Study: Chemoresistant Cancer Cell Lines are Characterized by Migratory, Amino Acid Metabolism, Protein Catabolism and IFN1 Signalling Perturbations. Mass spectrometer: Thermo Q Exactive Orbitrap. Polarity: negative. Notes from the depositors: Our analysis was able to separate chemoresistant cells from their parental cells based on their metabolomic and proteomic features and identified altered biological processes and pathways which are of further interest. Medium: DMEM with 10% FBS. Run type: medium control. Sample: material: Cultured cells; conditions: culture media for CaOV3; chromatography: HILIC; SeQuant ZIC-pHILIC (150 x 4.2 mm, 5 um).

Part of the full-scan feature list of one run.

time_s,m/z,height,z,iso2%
515,88.0402,3.2e5,-,-
515,548.8974,3.1e5,-,-
515,164.0021,2.6e5,-,-
515,538.9364,2.5e5,-,-
515,203.8080,2.5e5,-,-
515,91.0542,1.9e5,-,-
515,273.1241,1.6e6,1,-
515,307.1485,8.7e5,-,-
515,188.0624,7.2e5,-,-
515,541.9276,5.7e5,-,-
515,578.3622,5.4e5,-,-
515,307.1597,4.7e5,-,-
515,263.0981,4.6e5,-,-
515,228.1499,4.4e5,-,-
515,501.9558,3.9e5,-,-
515,326.0337,3.9e5,-,-
515,228.1567,2.5e5,-,-
515,456.6616,2.4e5,-,-
515,191.0192,2.0e5,-,-
515,550.8933,2.0e5,-,-
516,243.0800,1.0e6,1,-
516,324.0354,8.1e5,-,-
516,721.1417,4.3e5,1,71
516,307.0428,2.6e5,-,-
516,123.9062,2.2e5,-,-
516,92.0673,1.8e5,-,-
517,306.1040,6.3e5,-,-
517,405.0102,6.0e5,-,-
517,626.8644,4.7e5,-,-
517,491.1147,2.6e5,-,-
518,539.9302,1.2e6,1,-
518,373.0828,1.1e6,1,-
518,537.9320,8.3e5,-,-
518,137.0717,7.9e5,-,-
518,440.0341,4.6e5,-,-
518,725.1938,3.7e5,-,-
518,87.0086,2.9e5,-,-
518,659.2175,2.1e5,-,-
518,91.0549,2.1e5,-,-
518,158.0610,2.0e5,-,-
519,431.0247,2.5e5,-,-
519,327.0413,1.7e5,-,-
520,230.1381,1.8e6,1,-
520,117.0343,1.2e6,-,-
520,407.0069,5.6e5,-,-
520,630.8601,5.4e5,-,-
520,307.0541,4.3e5,-,-
520,228.1029,4.1e5,-,-
520,307.1797,3.9e5,-,-
520,385.7220,1.7e5,-,-
521,459.9645,3.4e5,-,-
521,346.9258,2.7e5,-,-
521,546.8987,2.3e5,-,-
521,348.9247,2.2e5,-,-
521,632.8589,2.0e5,-,-
521,307.7605,1.8e5,-,-
522,414.0974,6.3e5,-,-
522,473.8337,5.8e5,-,-
522,325.0428,4.2e5,-,-
522,471.8356,3.5e5,-,-
522,457.9655,3.2e5,-,-
522,1029.6049,2.7e5,-,-
522,448.9995,2.5e5,-,-
522,382.9036,2.3e5,-,-
523,196.0724,1.1e6,-,-
523,803.4376,6.9e5,1,-
523,171.1387,2.0e5,-,-
523,195.8718,1.7e5,-,-
524,117.0555,4.6e5,-,-
524,200.0021,4.5e5,-,-
524,475.8311,3.2e5,-,-
524,384.9011,2.2e5,-,-
524,597.3864,2.2e5,-,-
524,437.8570,2.2e5,-,-
526,450.9974,2.1e5,-,-
526,555.1755,2.4e5,-,-
529,144.0299,3.0e5,-,-
530,296.7278,2.2e5,-,-
530,241.2170,2.0e5,-,-
532,199.0282,1.8e5,-,-
532,587.2009,1.8e5,-,-
533,171.0408,1.6e6,-,-
533,242.0123,4.4e5,-,-
533,203.7961,2.7e5,-,-
533,185.0814,1.9e5,-,-
533,326.7715,1.8e5,-,-
534,127.0510,3.9e5,-,-
534,300.9656,3.1e5,-,-
534,585.2029,1.9e5,-,-
535,288.1086,1.1e6,-,-
535,137.9077,7.2e5,-,-
536,302.9631,3.1e5,-,-
536,319.7692,8.6e5,-,-
536,293.7703,8.0e5,-,-
536,406.7032,7.4e5,-,-
536,194.0455,4.8e5,-,-
536,305.7279,3.0e5,-,-
536,495.6360,2.9e5,-,-
536,118.9333,2.1e5,-,-
536,244.8062,2.0e5,-,-
